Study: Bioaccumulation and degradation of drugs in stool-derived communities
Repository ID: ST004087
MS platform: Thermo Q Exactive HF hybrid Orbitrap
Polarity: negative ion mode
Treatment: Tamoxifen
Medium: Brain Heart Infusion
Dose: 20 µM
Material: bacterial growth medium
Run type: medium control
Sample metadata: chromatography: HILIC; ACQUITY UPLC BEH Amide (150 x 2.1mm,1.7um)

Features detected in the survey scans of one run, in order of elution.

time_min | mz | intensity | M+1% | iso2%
2.26 | 152.002 | 3.4e5 | - | -
2.26 | 228.037 | 3.4e5 | - | -
2.26 | 415.202 | 2.7e5 | - | -
2.26 | 462.246 | 2.5e5 | - | -
2.26 | 134.864 | 2.4e5 | - | -
2.26 | 195.762 | 2.3e5 | - | -
2.26 | 443.287 | 2.3e5 | - | -
2.26 | 217.083 | 2.0e5 | - | -
2.26 | 134.943 | 1.9e5 | - | -
2.26 | 459.159 | 1.8e5 | - | -
2.26 | 160.270 | 1.6e5 | - | -
2.26 | 193.091 | 1.5e5 | - | -
2.26 | 247.039 | 1.5e5 | - | -
2.26 | 286.141 | 1.4e6 | - | -
2.26 | 405.155 | 1.4e6 | - | -
2.26 | 182.031 | 1.2e6 | - | -
2.26 | 205.839 | 1.2e6 | - | -
2.26 | 369.178 | 1.1e6 | - | -
2.26 | 252.057 | 1.0e6 | - | -
2.26 | 128.958 | 9.9e5 | - | -
2.26 | 207.836 | 9.5e5 | - | -
2.26 | 245.114 | 9.4e5 | - | -
2.26 | 215.067 | 6.8e5 | - | -
2.26 | 366.180 | 6.6e5 | - | -
2.26 | 300.157 | 5.9e5 | - | -
2.26 | 112.895 | 5.0e5 | - | -
2.26 | 316.151 | 4.8e5 | - | -
2.26 | 407.152 | 4.5e5 | - | -
2.26 | 527.192 | 4.5e5 | - | -
2.26 | 231.931 | 4.4e5 | - | -
2.26 | 254.067 | 4.1e5 | - | -
2.26 | 167.001 | 4.0e5 | - | -
2.26 | 257.114 | 3.7e5 | - | -
2.26 | 164.002 | 3.5e5 | - | -
2.26 | 252.112 | 3.5e5 | - | -
2.26 | 442.231 | 3.4e5 | - | -
2.26 | 112.040 | 3.1e5 | - | -
2.26 | 320.102 | 3.0e5 | - | -
2.26 | 322.118 | 2.8e5 | - | -
2.26 | 247.076 | 2.7e5 | - | -
2.26 | 386.157 | 2.7e5 | - | -
2.26 | 479.264 | 2.5e5 | - | -
2.26 | 245.078 | 2.5e5 | - | -
2.26 | 212.056 | 2.5e5 | - | -
2.26 | 180.899 | 1.7e5 | - | -
2.26 | 146.045 | 1.6e5 | - | -
2.26 | 170.870 | 1.5e5 | - | -
2.26 | 139.025 | 1.3e5 | - | -
2.27 | 89.023 | 1.0e6 | - | -
2.27 | 158.082 | 4.9e5 | - | -
2.27 | 457.163 | 4.4e5 | - | -
2.27 | 466.231 | 3.6e5 | - | -
2.27 | 239.059 | 1.8e5 | - | -
2.28 | 95.809 | 2.1e5 | - | -
2.28 | 88.003 | 1.3e5 | - | -
2.28 | 238.004 | 1.1e6 | - | -
2.28 | 316.140 | 6.8e5 | - | -
2.28 | 120.927 | 6.3e5 | - | -
2.28 | 360.977 | 5.6e5 | - | -
2.28 | 240.001 | 4.1e5 | - | -
2.28 | 257.162 | 3.9e5 | - | -
2.28 | 249.088 | 2.7e5 | - | -
2.28 | 95.807 | 2.7e5 | - | -
2.28 | 222.088 | 1.5e5 | - | -
2.29 | 406.118 | 1.4e6 | - | -
2.29 | 467.191 | 1.4e6 | 23 | -
2.29 | 445.129 | 1.2e6 | - | -
2.29 | 490.079 | 7.5e5 | - | -
2.29 | 241.038 | 7.3e5 | - | -
2.29 | 451.068 | 5.8e5 | - | -
2.29 | 165.068 | 5.1e5 | - | -
2.29 | 208.113 | 4.2e5 | - | -
2.29 | 116.050 | 3.5e5 | - | -
2.29 | 405.927 | 3.4e5 | - | -
2.29 | 236.104 | 3.3e5 | - | -
2.29 | 316.020 | 3.2e5 | - | -
2.29 | 62.008 | 2.6e5 | - | -
2.29 | 62.009 | 2.5e5 | - | -
2.29 | 321.966 | 2.5e5 | - | -
2.29 | 292.076 | 2.4e5 | - | -
2.29 | 444.938 | 2.2e5 | - | -
2.29 | 204.079 | 2.0e5 | - | -
2.29 | 407.925 | 1.9e5 | - | -
2.29 | 71.761 | 1.4e5 | - | -
2.29 | 312.193 | 1.4e5 | - | -
2.30 | 291.146 | 1.5e6 | 16 | -
2.30 | 417.226 | 1.1e6 | 24 | -
2.30 | 499.918 | 7.6e5 | - | -
2.30 | 454.967 | 5.9e5 | - | -
2.30 | 210.077 | 4.8e5 | - | -
2.30 | 551.320 | 4.5e5 | - | -
2.30 | 310.002 | 3.0e5 | - | -
2.30 | 238.131 | 3.0e5 | - | -
2.30 | 196.072 | 2.7e5 | - | -
2.30 | 342.178 | 2.6e5 | - | -
2.30 | 551.153 | 2.5e5 | - | -
2.30 | 538.929 | 2.5e5 | - | -
2.30 | 543.191 | 2.1e5 | - | -
2.30 | 489.889 | 2.1e5 | - | -
2.30 | 667.841 | 1.9e5 | - | -
2.30 | 375.108 | 1.6e5 | - | -
2.30 | 92.006 | 1.5e5 | - | -
2.30 | 144.045 | 1.5e5 | - | -
2.31 | 397.246 | 9.3e5 | 19 | -
2.31 | 184.072 | 7.2e5 | - | -
2.31 | 242.078 | 6.2e5 | - | -
2.31 | 333.123 | 4.3e5 | - | -
2.31 | 410.170 | 4.0e5 | - | -
2.31 | 288.084 | 4.0e5 | - | -
2.31 | 583.879 | 3.8e5 | - | -
2.31 | 303.168 | 3.5e5 | - | -
2.31 | 384.155 | 2.5e5 | - | -
2.31 | 501.916 | 2.4e5 | - | -
2.31 | 372.813 | 1.7e5 | - | -
2.31 | 585.878 | 1.6e5 | - | -
2.31 | 392.194 | 1.4e5 | - | -
2.31 | 266.126 | 1.3e5 | - | -
2.31 | 313.117 | 1.2e5 | - | -
2.31 | 363.179 | 1.1e6 | - | -
2.31 | 431.230 | 5.5e5 | 29 | -
2.31 | 409.184 | 5.4e5 | 23 | -
2.31 | 337.152 | 3.1e5 | - | -
2.31 | 214.919 | 3.0e5 | - | -
2.31 | 300.135 | 2.3e5 | - | -
2.31 | 538.738 | 1.9e5 | - | -
2.31 | 211.062 | 1.4e5 | - | -
2.32 | 464.805 | 1.3e6 | 7 | 40
2.32 | 299.138 | 1.2e6 | - | -
2.32 | 291.099 | 1.0e6 | 18 | -
2.32 | 382.842 | 7.8e5 | - | -
2.32 | 247.112 | 7.3e5 | - | -
2.32 | 381.972 | 6.2e5 | - | -
2.32 | 425.204 | 5.9e5 | 16 | -
2.32 | 632.729 | 4.3e5 | - | -
2.32 | 465.933 | 3.9e5 | - | -
2.32 | 633.856 | 2.8e5 | - | -
2.32 | 634.727 | 2.5e5 | - | -
2.32 | 345.086 | 2.2e5 | - | -
2.32 | 282.156 | 2.0e5 | - | -
2.32 | 153.032 | 1.8e5 | - | -
2.32 | 375.060 | 1.6e5 | - | -
2.32 | 718.689 | 1.6e5 | - | -
2.33 | 261.124 | 1.3e6 | - | -
2.33 | 548.767 | 8.9e5 | - | -
2.33 | 128.931 | 7.8e5 | - | -
2.33 | 200.067 | 4.8e5 | - | -
2.33 | 550.765 | 4.2e5 | - | -
2.33 | 170.056 | 3.5e5 | - | -
2.33 | 370.815 | 3.3e5 | - | -
2.33 | 549.894 | 3.3e5 | - | -
2.33 | 716.690 | 2.4e5 | - | -
2.33 | 131.084 | 2.2e5 | - | -
2.33 | 454.776 | 2.1e5 | - | -
2.33 | 288.851 | 2.0e5 | - | -
2.33 | 439.220 | 1.7e5 | - | -
2.33 | 211.082 | 1.7e5 | - | -
2.33 | 128.966 | 1.7e5 | - | -
2.33 | 456.774 | 1.6e5 | - | -
2.33 | 279.084 | 1.6e5 | - | -
2.33 | 540.736 | 1.5e5 | - | -
2.33 | 151.060 | 1.5e6 | 6 | -
2.33 | 197.066 | 6.5e5 | 15 | -
2.33 | 243.062 | 6.4e5 | - | -
2.33 | 224.115 | 3.6e5 | - | -
2.33 | 468.148 | 2.3e5 | - | -
2.33 | 243.171 | 1.3e5 | - | -
2.34 | 310.151 | 1.1e6 | - | -
2.34 | 311.102 | 9.3e5 | 15 | 8
2.34 | 318.157 | 9.2e5 | - | -
2.34 | 332.165 | 5.3e5 | 19 | -
2.34 | 429.218 | 4.8e5 | - | -
2.34 | 364.163 | 3.6e5 | - | -
2.34 | 176.092 | 2.2e5 | - | -
2.34 | 196.947 | 2.1e5 | - | -
2.34 | 395.063 | 1.6e5 | - | -
2.34 | 141.066 | 1.5e5 | - | -
2.35 | 119.034 | 1.0e6 | - | -
2.35 | 293.151 | 6.4e5 | 19 | -
2.35 | 333.178 | 4.7e5 | - | -
2.35 | 287.173 | 4.0e5 | - | -
2.35 | 546.290 | 1.7e5 | - | -
2.35 | 616.245 | 1.6e5 | - | -
2.35 | 165.022 | 1.4e5 | - | -
2.36 | 237.099 | 2.7e5 | - | -
2.36 | 412.113 | 1.2e5 | - | -
2.36 | 357.215 | 6.4e5 | 15 | -
2.36 | 560.276 | 5.6e5 | - | -
2.36 | 210.124 | 4.7e5 | - | -
2.36 | 185.045 | 4.1e5 | - | -
2.36 | 362.176 | 3.9e5 | - | -
2.36 | 455.288 | 2.4e5 | - | -
2.36 | 149.045 | 2.2e5 | - | -
2.36 | 389.194 | 2.2e5 | - | -
2.36 | 228.137 | 1.9e5 | - | -
2.36 | 260.071 | 1.6e5 | - | -
2.36 | 428.251 | 1.6e5 | - | -
2.36 | 232.119 | 1.5e5 | - | -
2.36 | 183.041 | 1.4e5 | - | -
2.36 | 359.979 | 1.3e5 | - | -
2.36 | 629.331 | 1.2e5 | - | -
2.37 | 265.989 | 1.2e6 | - | -
2.37 | 113.024 | 1.2e6 | 7 | -
2.37 | 361.107 | 7.3e5 | 19 | -
2.37 | 360.131 | 6.2e5 | - | -
2.37 | 210.088 | 5.5e5 | - | -
2.37 | 336.170 | 5.2e5 | - | -
2.37 | 364.188 | 4.5e5 | - | -
2.37 | 480.257 | 4.3e5 | 22 | -
2.37 | 267.986 | 3.4e5 | - | -
2.37 | 491.194 | 3.3e5 | - | -
2.37 | 172.061 | 3.1e5 | - | -
2.37 | 194.012 | 2.8e5 | - | -
2.37 | 279.099 | 2.3e5 | - | -
2.37 | 180.899 | 2.2e5 | - | -
2.37 | 263.117 | 1.9e5 | - | -
2.37 | 385.246 | 1.9e5 | - | -
2.37 | 415.257 | 1.8e5 | - | -
2.37 | 94.980 | 1.7e5 | - | -
2.37 | 424.122 | 1.7e5 | - | -
2.37 | 136.909 | 1.5e5 | - | -
2.37 | 346.162 | 1.5e5 | - | -
2.37 | 239.078 | 1.4e5 | - | -
2.37 | 218.103 | 1.4e5 | - | -
2.37 | 231.992 | 1.4e5 | - | -
2.37 | 140.985 | 1.3e5 | - | -
2.37 | 136.076 | 1.2e5 | - | -
2.38 | 527.248 | 1.1e6 | 27 | -
2.38 | 266.088 | 1.1e6 | 9 | -
2.38 | 256.059 | 9.6e5 | - | -
2.38 | 71.013 | 9.0e5 | - | -
2.38 | 143.034 | 7.4e5 | - | -
2.38 | 254.067 | 7.4e5 | 14 | -
2.38 | 448.230 | 4.8e5 | 23 | -
2.38 | 201.088 | 4.7e5 | - | -
2.38 | 401.241 | 4.3e5 | - | -
2.38 | 348.160 | 4.1e5 | 30 | -
2.38 | 350.172 | 4.0e5 | - | -
2.38 | 360.099 | 3.8e5 | - | -
2.38 | 406.105 | 3.7e5 | - | -
2.38 | 377.194 | 3.6e5 | - | -
2.38 | 272.125 | 3.4e5 | - | -
2.38 | 537.305 | 3.2e5 | - | -
2.38 | 284.071 | 3.2e5 | - | -
2.38 | 220.082 | 3.1e5 | - | -
2.38 | 128.071 | 3.1e5 | - | -
2.38 | 334.177 | 3.0e5 | - | -
2.38 | 275.089 | 2.8e5 | - | -
2.38 | 258.056 | 2.6e5 | - | -
2.38 | 356.138 | 2.5e5 | - | -
2.38 | 352.165 | 2.5e5 | - | -
2.38 | 454.267 | 2.4e5 | - | -
2.38 | 500.225 | 2.4e5 | - | -
2.38 | 242.052 | 2.2e5 | - | -
2.38 | 399.189 | 2.2e5 | - | -
2.38 | 274.022 | 2.2e5 | - | -
2.38 | 317.021 | 2.0e5 | - | -
2.38 | 289.141 | 2.0e5 | - | -
2.38 | 240.099 | 1.8e5 | - | -
2.38 | 461.241 | 1.6e5 | - | -
2.38 | 235.072 | 1.6e5 | - | -
2.38 | 615.315 | 1.6e5 | - | -
2.38 | 338.167 | 1.5e5 | - | -
2.38 | 243.146 | 1.5e5 | - | -
2.38 | 429.272 | 1.4e5 | - | -
2.38 | 275.010 | 1.4e5 | - | -
2.38 | 182.996 | 1.3e5 | - | -
2.38 | 390.152 | 1.2e5 | - | -
2.38 | 284.125 | 1.5e6 | 13 | -
2.38 | 296.099 | 8.6e5 | 11 | -
2.38 | 279.135 | 7.7e5 | - | -
2.38 | 190.928 | 6.8e5 | - | -
2.38 | 545.283 | 5.4e5 | - | -
2.38 | 189.040 | 5.1e5 | - | -
2.38 | 366.046 | 4.9e5 | - | -
2.38 | 146.938 | 4.3e5 | - | -
2.38 | 364.128 | 4.2e5 | 19 | 39
2.38 | 201.124 | 4.1e5 | - | -
2.38 | 819.428 | 4.0e5 | 45 | -
2.38 | 283.069 | 3.6e5 | - | -
2.38 | 371.230 | 3.4e5 | - | -
2.38 | 354.126 | 3.3e5 | - | -
2.38 | 311.108 | 3.1e5 | - | -
2.38 | 324.193 | 3.1e5 | - | -
2.38 | 501.305 | 2.8e5 | - | -
2.38 | 313.114 | 2.6e5 | - | -
2.38 | 231.099 | 2.4e5 | - | -
2.38 | 174.077 | 2.3e5 | - | -
2.38 | 453.236 | 2.0e5 | - | -
2.38 | 94.994 | 1.9e5 | - | -
2.38 | 74.024 | 1.7e5 | - | -
2.38 | 159.029 | 1.5e5 | - | -
2.38 | 277.071 | 1.4e5 | - | -
2.39 | 427.176 | 1.4e6 | 21 | -
2.39 | 174.040 | 1.0e6 | - | -
2.39 | 551.284 | 8.3e5 | 24 | -
2.39 | 119.010 | 6.6e5 | - | -
2.39 | 393.200 | 6.5e5 | - | -
2.39 | 356.183 | 6.2e5 | 19 | -
2.39 | 399.164 | 4.1e5 | - | -
2.39 | 387.150 | 3.6e5 | - | -
2.39 | 440.252 | 1.3e5 | - | -
2.40 | 120.037 | 1.3e6 | - | -
2.40 | 367.154 | 2.9e5 | - | -
2.40 | 152.048 | 1.3e5 | - | -
2.41 | 226.131 | 6.4e5 | - | -
2.41 | 534.297 | 3.9e5 | - | -
2.41 | 514.325 | 2.3e5 | - | -
2.41 | 137.986 | 2.1e5 | - | -
2.41 | 525.305 | 2.0e5 | - | -
2.41 | 420.236 | 1.5e5 | - | -
2.41 | 253.119 | 1.4e5 | - | -
2.41 | 272.137 | 1.4e5 | - | -
2.41 | 573.362 | 1.3e6 | 32 | -
2.41 | 502.325 | 1.0e6 | 23 | -
2.41 | 188.056 | 7.4e5 | - | -
2.41 | 335.182 | 4.4e5 | - | -
2.41 | 100.003 | 1.6e5 | - | -
2.42 | 310.078 | 9.6e5 | - | -
2.42 | 728.346 | 7.4e5 | 40 | -
2.42 | 633.326 | 4.6e5 | 35 | -
2.42 | 157.061 | 3.4e5 | - | -
2.42 | 349.173 | 3.0e5 | - | -
2.42 | 417.199 | 2.9e5 | - | -
2.42 | 298.177 | 2.5e5 | - | -
2.42 | 329.133 | 1.9e5 | - | -
2.42 | 71.544 | 1.4e5 | - | -
2.42 | 71.545 | 1.4e5 | - | -
2.42 | 264.055 | 1.3e5 | - | -
2.43 | 219.044 | 8.4e5 | - | -
2.43 | 202.072 | 5.7e5 | - | -
2.43 | 241.094 | 4.7e5 | - | -
2.43 | 368.120 | 2.6e5 | - | -
2.43 | 374.087 | 2.3e5 | - | -
2.43 | 399.108 | 2.3e5 | - | -
2.43 | 232.083 | 2.2e5 | - | -
2.43 | 337.126 | 1.9e5 | - | -
2.43 | 369.214 | 1.5e5 | - | -
2.43 | 251.117 | 1.4e5 | - | -
2.43 | 209.093 | 1.3e5 | - | -
2.43 | 232.005 | 1.2e5 | - | -
2.44 | 387.225 | 1.0e6 | 18 | -
2.44 | 293.974 | 7.4e5 | - | -
2.44 | 448.231 | 7.4e5 | - | -
2.44 | 146.045 | 7.3e5 | - | -
2.44 | 343.199 | 4.2e5 | - | -
2.44 | 201.051 | 4.0e5 | - | -
2.44 | 369.178 | 3.9e5 | 22 | -
2.44 | 241.083 | 3.8e5 | - | -
2.44 | 98.024 | 3.7e5 | - | -
2.44 | 147.029 | 3.4e5 | - | -
2.44 | 370.136 | 3.3e5 | - | -
2.44 | 516.250 | 3.1e5 | - | -
2.44 | 513.305 | 2.6e5 | - | -
2.44 | 469.231 | 2.5e5 | - | -
2.44 | 492.257 | 2.1e5 | - | -
2.44 | 126.055 | 1.9e5 | - | -
2.44 | 326.109 | 1.9e5 | - | -
2.44 | 74.024 | 1.8e5 | - | -
2.44 | 273.109 | 1.8e5 | - | -
2.44 | 836.432 | 1.7e5 | - | -
2.44 | 185.093 | 1.6e5 | - | -
2.44 | 484.278 | 1.5e5 | - | -
2.44 | 373.173 | 1.4e5 | - | -
2.44 | 260.078 | 1.4e5 | - | -
2.44 | 413.241 | 1.3e5 | - | -
2.44 | 202.997 | 1.3e5 | - | -
2.44 | 315.120 | 1.2e5 | - | -
2.44 | 287.125 | 1.0e6 | 8 | -
2.44 | 61.987 | 7.5e5 | - | -
2.44 | 277.119 | 7.5e5 | 14 | -
2.44 | 191.019 | 7.4e5 | - | -
2.44 | 302.136 | 7.0e5 | - | -
2.44 | 301.141 | 6.9e5 | 13 | -
2.44 | 355.162 | 6.5e5 | 18 | -
2.44 | 176.002 | 4.1e5 | - | -
2.44 | 335.073 | 3.8e5 | - | -
2.44 | 351.060 | 3.4e5 | - | -
2.44 | 273.088 | 3.2e5 | - | -
2.44 | 274.120 | 3.2e5 | - | -
2.44 | 397.020 | 3.1e5 | - | -
2.44 | 274.093 | 3.1e5 | - | -
2.44 | 201.088 | 2.8e5 | - | -
2.44 | 237.099 | 2.5e5 | - | -
2.44 | 144.066 | 2.5e5 | - | -
2.44 | 158.045 | 2.4e5 | - | -
2.44 | 427.256 | 2.2e5 | - | -
2.44 | 157.025 | 2.1e5 | - | -
2.44 | 96.969 | 2.1e5 | - | -
2.44 | 218.067 | 2.1e5 | - | -
2.44 | 243.099 | 2.0e5 | - | -
2.44 | 272.126 | 2.0e5 | - | -
2.44 | 387.061 | 2.0e5 | - | -
2.44 | 471.283 | 1.9e5 | - | -
2.44 | 294.083 | 1.9e5 | - | -
2.44 | 391.139 | 1.8e5 | - | -
2.44 | 334.977 | 1.7e5 | - | -
2.44 | 287.968 | 1.7e5 | - | -
2.44 | 206.057 | 1.6e5 | - | -
2.44 | 70.029 | 1.6e5 | - | -
2.44 | 319.152 | 1.6e5 | - | -
